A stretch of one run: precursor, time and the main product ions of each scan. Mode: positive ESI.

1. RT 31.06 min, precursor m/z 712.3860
684.496	100
656.389	34
628.414	14
694.509	8
600.300	8
522.440	8
613.779	7
627.080	7
203.159	5
653.442	5
190.000	4
693.652	4
680.138	4
668.804	3
364.315	3
584.677	3
654.283	3
669.638	3

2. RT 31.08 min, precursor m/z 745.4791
555.334	100
183.989	89
700.372	87
644.388	55
191.186	40
554.267	31
727.563	26
588.497	21
728.400	18
532.370	15
685.603	13
410.294	13
701.542	12
715.411	11
508.434	9
726.545	8
736.430	8
656.113	8

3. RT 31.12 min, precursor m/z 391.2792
279.077	100
148.943	82
113.041	28
260.971	25
166.995	13
373.294	5
251.022	2

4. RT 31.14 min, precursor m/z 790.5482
605.587	100
772.550	34
790.546	12
650.539	8
184.149	6
747.730	5
731.620	4
784.668	4
649.571	4
690.515	4
732.811	3
773.372	3
591.465	3
730.257	3
716.699	3
756.328	2
692.742	2
738.443	2

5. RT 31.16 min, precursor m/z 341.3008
341.300	100
95.084	30
109.100	20
285.274	16
97.100	12
123.115	11
111.115	6
103.074	5
137.130	4
267.264	3
117.089	2
135.115	2
151.146	2
121.099	2
149.130	1
187.167	1
249.254	1
139.109	1

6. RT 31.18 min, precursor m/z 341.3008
341.302	100
285.297	70
267.239	41
109.084	11
95.063	10
137.160	9
97.124	8
123.155	8
323.130	8
249.227	7
111.089	7
83.102	6
151.051	4
281.281	4
85.117	3
127.115	2
193.172	2
299.150	2

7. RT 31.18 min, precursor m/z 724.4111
724.410	100
533.273	75
213.122	33
532.270	30
534.275	25
214.125	17
191.140	4
192.143	2
215.128	2

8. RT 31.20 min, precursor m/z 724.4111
533.312	100
532.355	42
534.305	34
213.064	4

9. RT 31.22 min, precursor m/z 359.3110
318.852	100
328.847	24
269.962	20
268.296	12
267.963	10
91.053	7
229.921	7
319.852	6
300.841	5
227.921	4
119.084	3
109.100	3
278.810	3
239.915	2

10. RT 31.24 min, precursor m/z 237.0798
195.033	100
116.966	77
134.977	10
237.080	7
152.987	3

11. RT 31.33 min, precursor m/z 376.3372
358.326	100
359.354	73
316.274	29
151.082	27
244.037	22
209.266	21
313.359	16
340.070	15
332.203	14
331.238	14
216.000	14
152.031	13
288.094	12
341.276	10
321.156	9
260.254	9
255.277	7
133.093	7

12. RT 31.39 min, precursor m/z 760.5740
183.986	100
743.703	14
575.525	13
742.691	10
485.343	6
299.199	6
505.173	5
606.616	5
692.319	4
504.134	4
281.072	3
503.302	3
283.126	3
619.615	3
430.159	3
700.621	2
617.468	2
701.570	2

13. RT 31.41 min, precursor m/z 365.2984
347.251	100
305.299	35
348.341	22
249.241	15
329.212	13
302.125	12
281.159	11
321.233	10
319.177	10
248.156	9
267.211	9
323.085	9
269.327	8
233.232	7
283.231	7
185.057	7
127.166	7
307.225	6

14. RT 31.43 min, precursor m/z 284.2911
266.281	100
267.210	40
256.292	24
225.072	18
228.087	17
239.100	17
181.050	16
248.085	16
226.083	12
186.106	12
224.128	12
241.976	10
200.165	9
100.029	9
178.180	8
193.042	8
212.013	7
257.007	7

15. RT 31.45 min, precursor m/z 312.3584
312.358	100
253.887	2

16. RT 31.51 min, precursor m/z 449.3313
431.260	100
393.152	34
432.203	29
440.219	18
433.073	18
389.293	16
255.160	14
345.231	13
364.066	11
373.247	11
403.357	11
404.263	10
413.309	10
421.371	9
414.364	7
419.107	7
287.081	7
390.180	6

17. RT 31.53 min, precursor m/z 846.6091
661.614	100
828.545	42
829.371	16
759.609	16
814.674	14
787.422	10
788.361	8
748.482	8
810.494	8
726.902	7
800.968	7
761.475	5
639.720	5
820.745	4
628.566	4
723.733	4
510.430	4
636.718	3

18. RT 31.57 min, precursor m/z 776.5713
591.697	100
776.567	92
758.621	81
184.082	66
717.503	21
691.386	18
740.636	17
759.558	17
767.935	12
731.900	11
658.323	11
511.582	11
578.927	10
763.040	10
687.341	10
592.598	9
630.509	9
748.696	9

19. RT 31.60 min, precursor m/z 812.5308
725.678	100
605.706	92
208.050	78
627.606	58
714.675	45
794.423	24
753.531	8
795.684	7
752.581	7
645.629	6
768.554	6
716.153	5
727.627	5
474.390	5
595.287	4
671.561	4
557.417	4
751.354	3

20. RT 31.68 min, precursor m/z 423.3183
367.360	100
405.253	23
311.301	12
382.204	12
406.324	11
414.766	9
363.124	5
379.267	4
387.373	3
381.419	3
364.204	3
338.720	3
341.256	3
353.327	2
335.154	2
336.110	2
380.325	2

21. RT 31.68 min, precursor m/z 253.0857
168.981	100
229.920	92
108.925	73
116.966	54
195.033	42
193.000	24
132.961	21
239.915	20
126.935	17
150.954	14
95.084	13
235.201	9
211.026	8
197.127	8
109.099	8
196.167	8
123.116	7
235.160	6

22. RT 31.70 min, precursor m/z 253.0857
195.035	100
235.175	88
211.027	63
192.958	26
207.189	15
169.051	11
197.216	9
123.150	7
151.090	5
177.065	5
225.163	5
236.155	4
175.126	4
196.169	3
166.166	3
147.146	3
155.113	3
153.179	3

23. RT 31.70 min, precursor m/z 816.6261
184.070	100
133.084	45
177.109	12
117.089	6
185.074	6
111.115	4
97.100	3
221.135	2

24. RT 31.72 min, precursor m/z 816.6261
799.676	100
798.666	22
385.295	6
631.655	5
547.416	4
757.639	3
184.156	3
441.370	3
676.496	3
755.682	2
716.609	2

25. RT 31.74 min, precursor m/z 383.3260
323.227	100
365.292	44
324.247	14
325.129	13
366.325	10
295.129	7
298.296	6
339.391	5
329.273	4
269.286	4
342.217	4
355.324	4
219.156	4
215.122	4
163.107	3
175.116	3
257.202	3
181.130	3

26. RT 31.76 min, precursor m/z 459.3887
441.317	100
403.130	97
400.954	51
399.266	42
442.274	36
450.854	25
329.210	16
385.274	16
427.402	13
423.120	12
343.285	10
279.182	10
381.108	9
339.268	9
265.173	9
431.503	8
417.190	7
293.018	6

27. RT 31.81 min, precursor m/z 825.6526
424.302	100
425.414	56
423.335	50
766.712	33
807.524	21
541.343	7
767.643	6
808.646	5
740.652	5
737.651	4
637.569	4
543.355	4
763.494	4
705.420	4
519.054	3
762.556	3
426.034	3
605.192	3

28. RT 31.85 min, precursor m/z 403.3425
385.355	100
367.332	59
384.339	42
366.342	28
343.400	6
386.032	5
365.441	5
176.133	5
273.259	4
258.236	4
259.211	3
272.228	3
277.259	3
230.222	3
177.201	3
175.171	3
357.442	3
204.152	3

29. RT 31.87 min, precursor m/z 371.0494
328.978	100
353.175	50
259.190	50
355.152	41
195.043	22
147.070	13
295.052	12
129.159	9
241.248	9
268.291	8
311.154	7
352.285	6
354.289	6
203.210	4
253.058	4
237.105	4
269.078	3
329.843	3

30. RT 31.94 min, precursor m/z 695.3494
184.070	100
329.237	45
294.946	24
185.073	20
330.242	17
146.979	10
186.074	10
506.342	10
411.023	9
635.240	7
368.056	6
110.920	6
650.312	6
123.017	5
260.200	5

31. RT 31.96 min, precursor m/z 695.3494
676.718	100
635.508	95
677.566	92
184.126	81
637.420	72
597.462	71
506.463	61
636.685	58
329.252	50
651.293	41
496.526	40
492.003	35
294.930	34
411.070	32
551.508	29
659.242	28
439.339	27
653.475	27

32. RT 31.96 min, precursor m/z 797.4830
184.070	100
797.489	29
146.980	17
738.538	16
185.074	11
592.565	9
614.479	8
579.306	4
656.489	4
164.918	4
124.998	3
207.996	3
613.482	3
638.471	3
219.171	2

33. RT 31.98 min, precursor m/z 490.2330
223.975	100
222.973	100
224.975	54
488.216	8
487.207	8
490.230	7
95.084	7
205.971	5
109.100	5
97.100	5
206.980	5
207.983	4
486.201	4
485.196	3
123.115	3
133.099	3
147.115	3
208.981	3

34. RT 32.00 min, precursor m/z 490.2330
487.277	100
488.303	87
471.432	12
486.240	10
472.348	10
473.325	9
401.217	7
463.368	6
432.258	5
470.350	5
263.239	5
402.044	3
206.132	3
458.404	3
431.321	3
461.128	3
445.470	2

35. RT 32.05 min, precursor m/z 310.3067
293.250	100
275.235	47
240.240	10
254.222	8
184.128	6
198.175	5
292.275	4
226.266	4
212.171	3
251.203	3
193.215	2
149.116	2
125.118	2
128.170	2
279.845	2
163.187	2

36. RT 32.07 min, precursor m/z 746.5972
183.959	100
605.537	13
728.611	8
687.541	5
729.490	4
626.264	4
504.404	3
727.818	3
624.456	2
463.302	2
623.474	2
547.304	2

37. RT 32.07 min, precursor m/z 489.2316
489.229	100
222.973	87
487.213	54
486.201	22
485.199	12
223.975	11
224.976	10
97.100	8
95.084	7
263.233	6
109.100	5
206.979	4
279.228	3
111.115	3
123.115	3
133.099	3
205.971	3
161.130	3

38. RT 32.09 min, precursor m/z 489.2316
487.265	100
471.352	16
486.457	13
401.039	9
433.257	9
263.196	8
485.236	8
470.359	6
445.319	5
469.390	4
480.075	3
472.384	3
430.469	3
458.220	3
447.306	2
446.408	2
206.030	2

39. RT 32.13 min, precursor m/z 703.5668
184.048	100
685.396	39
686.304	13
643.464	7
605.680	7
667.099	7
644.641	6
647.414	6
686.918	6
531.521	6
317.112	5
467.336	4
340.298	4
505.616	4
365.337	4
419.210	4
513.165	4
314.241	3

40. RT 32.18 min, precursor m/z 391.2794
279.086	100
261.055	78
148.964	58
113.082	50
373.271	18
166.975	16
350.250	9
374.334	6
233.106	4
333.165	3
341.314	3
347.234	3
289.140	2

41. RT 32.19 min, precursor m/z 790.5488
605.568	100
731.465	76
772.565	43
184.058	19
650.378	13
773.463	11
747.488	10
754.671	7
784.693	7
732.108	4
591.492	4
703.523	3
184.999	3
606.311	3
733.315	2

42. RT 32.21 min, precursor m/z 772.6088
755.604	100
183.980	46
713.535	18
754.576	15
503.403	9
631.518	4
341.263	3
756.420	3
711.784	3
667.579	3
265.079	3
504.523	2
309.195	2
409.424	2
712.624	2
729.576	2

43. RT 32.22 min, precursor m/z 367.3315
309.056	100
293.292	47
340.081	39
349.273	30
241.214	26
311.290	25
255.207	24
159.105	23
145.110	22
219.237	18
147.087	17
133.089	15
173.126	15
201.192	13
275.341	12
227.167	12
199.164	10
283.256	10

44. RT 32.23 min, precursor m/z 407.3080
407.308	100
136.971	42
111.115	21
345.171	9
109.100	6
140.956	6
323.220	4
108.976	4
95.084	4
123.116	4
346.202	3
97.100	3
389.378	3
389.252	3
149.131	3
341.230	3
182.975	3
129.069	2

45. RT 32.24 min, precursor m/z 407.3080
407.309	100
295.047	19
389.270	12
277.075	4
347.110	4
363.295	3
182.972	3
323.142	2
351.409	2
349.270	2
249.129	2
111.126	2
348.427	1
165.023	1
371.212	1
257.278	1
390.123	1
203.088	1

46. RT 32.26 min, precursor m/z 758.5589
183.984	100
740.481	23
699.522	13
503.133	8
281.071	6
395.349	5
741.390	4
429.123	4
617.708	4
392.349	4
700.538	3
722.642	3
420.345	3
474.304	3
573.476	3
364.250	2
616.932	2
723.512	2

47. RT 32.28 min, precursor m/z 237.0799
195.033	100
116.966	77
134.977	10
237.080	7
152.987	3
227.922	2

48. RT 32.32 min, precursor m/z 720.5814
184.020	100
720.574	44
702.459	14
535.641	5
703.493	4
533.529	4
494.431	4
660.638	3
711.328	3
530.691	2
591.464	2

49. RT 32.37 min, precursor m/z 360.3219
122.095	100
105.068	97
360.322	71
320.850	15
119.084	7
268.296	7
229.920	5
91.053	5
256.260	3
95.084	3
330.846	3
269.962	3
231.918	2

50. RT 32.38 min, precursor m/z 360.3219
360.317	100
122.066	43
105.041	20
342.307	11
343.213	3
302.343	1
324.096	1
300.180	1
240.193	1
305.012	1
319.047	1
332.244	1

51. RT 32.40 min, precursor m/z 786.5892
184.005	100
768.720	20
727.595	16
730.607	9
769.458	9
726.661	8
601.730	8
504.313	5
674.645	4
754.495	4
660.373	3
684.386	3
757.534	3
185.093	3
477.245	3
686.184	3
743.505	3
728.970	3

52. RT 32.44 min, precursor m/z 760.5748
184.011	100
743.589	36
742.567	13
617.565	11
575.505	7
704.435	4
702.733	2

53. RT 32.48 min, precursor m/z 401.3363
383.329	100
401.340	38
365.304	36
341.214	22
312.322	14
257.234	12
360.278	12
384.300	10
191.115	10
311.257	9
342.154	9
271.165	9
301.207	8
219.067	8
239.134	8
175.086	8
299.266	6
233.169	5

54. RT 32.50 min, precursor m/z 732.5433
184.003	100
714.350	34
715.393	27
494.423	12
591.526	10
647.281	9
619.460	7
673.682	5
620.384	4
448.231	4
547.425	4
675.291	4
602.293	3
582.026	3
723.682	3
660.545	3
448.977	3
656.507	3

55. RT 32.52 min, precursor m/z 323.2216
305.223	100
211.066	19
277.312	12
263.154	12
189.101	11
245.216	7
151.146	7
239.286	6
291.328	6
281.193	6
169.002	6
313.805	5
288.295	5
227.139	5
181.063	5
302.832	5
279.124	5
259.236	4

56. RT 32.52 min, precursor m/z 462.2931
178.025	100
162.006	94
179.032	53
136.999	35
163.001	23
138.991	14
120.980	9
229.921	7
405.237	5
312.295	5
121.976	4
196.007	4
195.034	4
100.109	4
374.195	3
357.364	3
163.826	3
109.099	3

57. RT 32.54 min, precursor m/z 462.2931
445.177	100
177.976	53
444.352	39
405.332	20
162.031	16
399.380	14
402.407	13
406.290	13
397.333	10
179.082	10
443.363	9
417.867	9
403.841	7
371.103	7
269.116	7
137.077	6
426.253	6
404.485	6

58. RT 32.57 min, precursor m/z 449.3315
431.331	100
432.238	21
389.218	19
385.291	14
243.046	14
393.127	12
405.307	10
335.363	9
433.131	8
407.476	7
413.172	6
390.970	6
421.362	5
408.277	5
422.090	4
403.286	4
337.237	4
139.095	4

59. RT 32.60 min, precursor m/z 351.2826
333.202	100
293.212	35
291.135	20
307.244	15
277.256	11
263.206	11
295.163	9
249.141	9
287.343	8
265.878	8
259.159	8
334.165	8
309.307	7
336.950	5
308.036	5
252.145	5
193.149	5
290.181	5

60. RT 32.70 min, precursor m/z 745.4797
219.130	100
728.485	35
672.454	13
727.604	12
184.002	9
203.081	5
503.250	3
623.419	2
560.321	2

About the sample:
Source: Homo sapiens
MS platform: LTQ Orbitrap Velos
Preparation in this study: MPLEx chloroform/methanol extraction of cell monolayers; lipid (organic) phase analysed by LC-MS/MS on an LTQ Orbitrap Velos, positive mode, C18 (HSST3) column.
Strain: Calu-3
Material: cultured lung cells, lipid extract
Extract: MPLEx chloroform/methanol, organic phase (lipids)
Method: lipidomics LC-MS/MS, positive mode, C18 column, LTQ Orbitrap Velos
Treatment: pandemic H1N1 influenza virus (Cal04)
Time: 48 h
Project: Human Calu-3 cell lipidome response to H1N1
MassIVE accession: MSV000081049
